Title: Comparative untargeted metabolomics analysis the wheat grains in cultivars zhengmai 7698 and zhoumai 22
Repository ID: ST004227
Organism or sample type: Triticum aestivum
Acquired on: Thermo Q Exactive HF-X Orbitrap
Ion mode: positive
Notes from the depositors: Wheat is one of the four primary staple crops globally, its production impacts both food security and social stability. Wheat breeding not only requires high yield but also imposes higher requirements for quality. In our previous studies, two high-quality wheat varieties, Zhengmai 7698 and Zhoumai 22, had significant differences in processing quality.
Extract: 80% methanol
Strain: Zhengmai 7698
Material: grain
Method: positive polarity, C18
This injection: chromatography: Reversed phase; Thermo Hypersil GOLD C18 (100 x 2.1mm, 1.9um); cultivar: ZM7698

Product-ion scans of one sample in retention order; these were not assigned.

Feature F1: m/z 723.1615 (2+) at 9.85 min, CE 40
301.2525=999; 441.8883=564;
169.6220=466; 301.7543=393;
442.3901=305; 160.6168=198;
178.6276=142; 213.9988=126;
442.8923=80; 170.1234=76;
146.9817=54; 302.2563=52;
161.1185=45; 300.9666=42;
599.4977=35; 176.6300=33;
338.2367=31; 179.1291=27

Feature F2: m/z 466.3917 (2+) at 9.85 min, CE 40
325.7547=999; 326.2567=343;
131.0015=223; 149.0121=156;
338.2364=151; 313.2050=122;
466.3904=82; 206.6405=64;
71.0861=54; 320.2257=51;
95.0859=43; 295.1943=42;
169.6219=41; 326.7579=40;
282.2787=37; 412.2730=33;
85.1017=32; 83.0860=30;
112.9913=30; 331.2155=30;
81.0705=26; 301.2523=26;
69.0705=24; 97.1015=23;
313.2681=22; 339.2412=22

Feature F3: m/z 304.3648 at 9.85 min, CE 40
304.2605=999; 304.3429=9;
304.3262=6; 304.1785=6;
304.1949=5

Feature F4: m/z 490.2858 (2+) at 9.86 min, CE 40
490.2864=999; 350.1667=605;
319.1943=393; 337.2048=271;
350.2568=225; 350.6683=169;
98.9757=86; 81.0704=72;
95.0859=70; 85.0289=69;
170.9965=65; 110.9755=60;
158.9964=57; 320.1970=53;
97.0288=49; 73.0290=48;
337.2718=44; 313.2050=44;
131.0016=44; 91.0395=43;
219.0520=42; 69.0705=35;
219.0175=32; 109.1015=32;
149.0122=32; 338.2080=31;
351.2210=31; 321.0491=30;
112.0282=30; 127.0393=30;
317.1786=28; 69.0342=27;
83.0860=25; 128.9860=25;
189.0069=25; 351.1709=25

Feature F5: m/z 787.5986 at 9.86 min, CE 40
184.0733=999; 86.0969=232;
185.0769=200; 124.9999=192;
186.0780=87; 60.0815=46;
87.1001=41; 787.6015=39;
98.9845=29

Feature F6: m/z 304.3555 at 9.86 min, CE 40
215.9740=999

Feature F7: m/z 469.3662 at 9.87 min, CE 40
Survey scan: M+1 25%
469.3661=999; 300.9628=22;
328.2522=13

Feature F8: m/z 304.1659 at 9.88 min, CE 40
213.9834=999; 300.9628=267

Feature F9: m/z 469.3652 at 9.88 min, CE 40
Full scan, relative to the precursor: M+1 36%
469.3675=999; 300.9758=15;
328.2550=10; 437.2190=5

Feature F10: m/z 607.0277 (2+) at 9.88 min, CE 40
325.7550=999; 466.3908=537;
326.2568=296; 466.8934=225;
338.2366=209; 131.0016=198;
149.0123=197; 313.2048=171;
104.1074=156; 213.5668=135;
206.6402=97; 331.2144=60;
95.0859=53; 169.6226=52;
320.2263=52; 412.2721=51;
301.2529=50; 295.1954=50;
282.2791=42; 213.5407=42;
112.9915=40; 178.6283=30;
85.1016=29; 180.9584=29;
167.0226=24; 109.1015=24;
301.7548=22; 551.3252=22;
560.3040=22; 98.9757=21;
300.9845=21; 336.2241=20;
86.0970=20

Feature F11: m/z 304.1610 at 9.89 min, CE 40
213.9909=999; 300.9706=301;
214.0167=288

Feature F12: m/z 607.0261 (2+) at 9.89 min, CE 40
325.7548=999; 466.3910=527;
326.2569=280; 466.8923=228;
338.2362=217; 131.0015=211;
104.1073=186; 149.0120=153;
313.2049=152; 206.6401=92;
169.6217=73; 320.2240=57;
295.1945=57; 412.2722=53;
301.2520=53; 331.2155=50;
282.2787=46; 95.0858=39;
112.9911=37; 85.1016=34;
346.2679=33; 551.3297=32;
327.0773=29; 160.6176=28;
467.3941=28; 180.9572=27;
336.2209=27; 339.2297=26;
439.1994=25; 300.9759=24;
109.1015=24; 560.2997=22;
221.6206=21; 300.9367=21;
100.9916=20; 167.0233=20

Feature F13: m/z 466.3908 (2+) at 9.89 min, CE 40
325.7548=999; 326.2567=336;
149.0121=175; 131.0016=170;
338.2364=157; 313.2055=116;
313.2724=98; 466.3902=82;
71.0862=65; 206.6405=59;
95.0859=50; 169.6220=50;
320.2258=45; 282.2787=44;
85.1016=38; 155.0103=37;
331.2162=36; 326.7581=33;
81.0704=33; 295.1941=32;
412.2742=32; 83.0861=32;
346.2682=30; 69.0706=30;
301.2533=27; 112.9912=25;
67.0549=24; 167.0226=24;
339.2407=23; 304.2606=23;
97.1015=23; 449.2642=21;
214.0050=20

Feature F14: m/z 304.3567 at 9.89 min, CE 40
215.9704=999; 216.0048=457;
300.9716=445

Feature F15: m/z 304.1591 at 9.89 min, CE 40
215.9989=999; 215.9627=640;
300.9741=432

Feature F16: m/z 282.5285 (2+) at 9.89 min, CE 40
69.0705=999; 83.0860=891;
97.1015=774; 265.2524=728;
247.2419=672; 57.0706=610;
55.0549=501; 95.0859=428;
81.0704=394; 71.0861=369;
135.1167=364; 111.1170=352;
121.1012=334; 100.0760=296;
114.0915=292; 109.1014=268;
149.1324=248; 111.0807=240;
97.0652=240; 107.0858=238;
93.0703=228; 128.1069=186;
67.0549=185; 125.0962=183;
85.1017=171; 86.0604=167;
123.1169=151; 163.1480=143;
142.1224=123; 139.1116=118;
125.1325=100; 177.1639=99;
79.0548=92; 191.1795=90;
156.1381=82; 137.1323=78

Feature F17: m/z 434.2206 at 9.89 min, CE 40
304.2610=999; 305.2640=80;
302.2689=78; 293.2638=73;
302.7705=47; 214.2743=43;
152.9473=32; 170.9583=30;
314.2767=27; 340.2692=27;
419.2814=25; 322.2600=25;
293.7655=23; 55.0542=20

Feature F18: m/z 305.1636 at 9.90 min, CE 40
215.9500=999; 215.9924=850;
300.9684=376

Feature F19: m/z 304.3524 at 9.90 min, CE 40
216.4825=999; 300.9702=279

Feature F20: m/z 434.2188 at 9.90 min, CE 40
304.2608=999; 305.2640=95;
302.2691=69; 293.2636=60;
152.9470=41; 419.2811=33;
302.7702=28; 170.9572=27;
55.0550=27; 322.2606=26;
214.2573=25; 69.0706=24;
293.7638=23; 314.2773=22

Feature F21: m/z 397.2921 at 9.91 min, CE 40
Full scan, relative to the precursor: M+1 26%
397.2921=999; 366.2311=103;
338.2363=75; 213.9976=34;
84.9602=32; 320.2265=21;
336.2212=12; 300.9670=10;
318.2112=9; 56.9655=5

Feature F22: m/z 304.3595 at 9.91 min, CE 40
215.9896=999

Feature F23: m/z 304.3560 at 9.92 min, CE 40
300.9591=999

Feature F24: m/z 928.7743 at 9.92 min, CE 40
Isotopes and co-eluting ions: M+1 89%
366.2314=999; 338.2364=664;
300.9803=191; 84.9601=151;
320.2261=146; 215.9900=135;
216.0097=119; 336.2195=108;
300.9318=70; 198.9743=63;
215.9705=61; 216.0317=60;
709.9421=43; 318.2111=42;
313.9512=42; 276.8728=40;
881.1165=38; 367.2333=37;
295.0813=37; 275.7591=37;
321.9465=37; 225.7519=34;
109.8519=33; 77.0821=32

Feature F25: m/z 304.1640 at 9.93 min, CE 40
215.9822=999; 300.9801=351

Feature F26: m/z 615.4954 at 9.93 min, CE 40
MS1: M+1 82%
615.4919=999; 81.0701=24;
300.9626=23; 67.0546=17;
335.1638=14; 95.0856=10;
367.8315=9; 105.0696=9;
69.0702=9; 107.0856=8;
290.3131=7; 109.0339=7;
52.9250=6

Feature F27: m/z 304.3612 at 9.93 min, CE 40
215.9880=999; 300.9663=287

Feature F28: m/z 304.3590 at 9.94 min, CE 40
215.9661=999; 216.0009=589;
300.9582=579

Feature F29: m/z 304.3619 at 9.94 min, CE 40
300.9445=999; 300.9877=750

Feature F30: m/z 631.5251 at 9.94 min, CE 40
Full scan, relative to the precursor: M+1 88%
350.2538=999; 322.2590=855;
340.2697=669; 368.2645=643;
320.2439=270; 382.2797=103;
386.2741=102; 304.2484=84;
354.2854=78; 351.2560=77;
369.2663=74; 302.2320=72;
338.2551=67; 318.2284=65;
323.2637=62; 300.9688=47;
341.2719=42; 222.1346=41;
332.2448=38; 391.2793=32;
67.0549=28; 358.2777=27;
81.0703=26; 350.1708=26;
322.3037=25; 350.3046=24;
603.5272=24; 490.2875=24;
208.1190=23; 240.1447=23;
130.0345=22; 300.2176=21;
363.2854=21; 93.0702=20

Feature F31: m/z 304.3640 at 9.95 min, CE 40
215.9721=999; 300.9681=614;
216.0072=508

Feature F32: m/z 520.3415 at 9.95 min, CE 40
184.0733=999; 104.1073=722;
520.3387=438; 86.0969=340;
124.9999=225; 60.0815=88;
502.3278=82; 216.0476=46;
71.0734=37; 281.2946=26;
98.9840=26; 81.0701=25;
461.2532=21

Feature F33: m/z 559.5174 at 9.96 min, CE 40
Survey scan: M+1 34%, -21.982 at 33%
559.5162=999; 300.9702=12

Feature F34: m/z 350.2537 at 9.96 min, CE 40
319.1941=999; 337.2046=695;
350.2537=175; 322.2590=141;
56.9655=138; 340.2695=115;
320.2436=49; 110.9756=45;
71.9525=29; 336.2206=27;
128.9861=25; 341.2735=23;
323.2612=23; 97.9678=23

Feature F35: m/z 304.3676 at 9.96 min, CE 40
215.9995=999; 215.9649=880;
300.9553=456

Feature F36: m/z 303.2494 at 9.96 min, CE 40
303.2524=999; 76.0618=292;
215.9832=242; 76.0674=220;
216.0206=113; 300.9611=94;
170.1248=92; 187.2079=81;
139.0070=57

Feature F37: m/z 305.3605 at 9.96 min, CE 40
300.9634=999; 62.4978=300;
62.4945=181; 72.1012=162

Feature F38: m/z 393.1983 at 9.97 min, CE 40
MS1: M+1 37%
325.2109=999; 326.2147=102;
90.9770=48

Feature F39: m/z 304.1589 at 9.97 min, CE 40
213.5158=999; 300.9524=268;
213.5411=176

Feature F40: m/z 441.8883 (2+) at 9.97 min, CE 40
301.2521=999; 169.6218=493;
301.7539=342; 160.6166=186;
178.6272=154; 441.8881=99;
170.1235=85; 176.6297=46;
302.2552=31; 179.1289=25;
161.1181=24; 338.2372=22
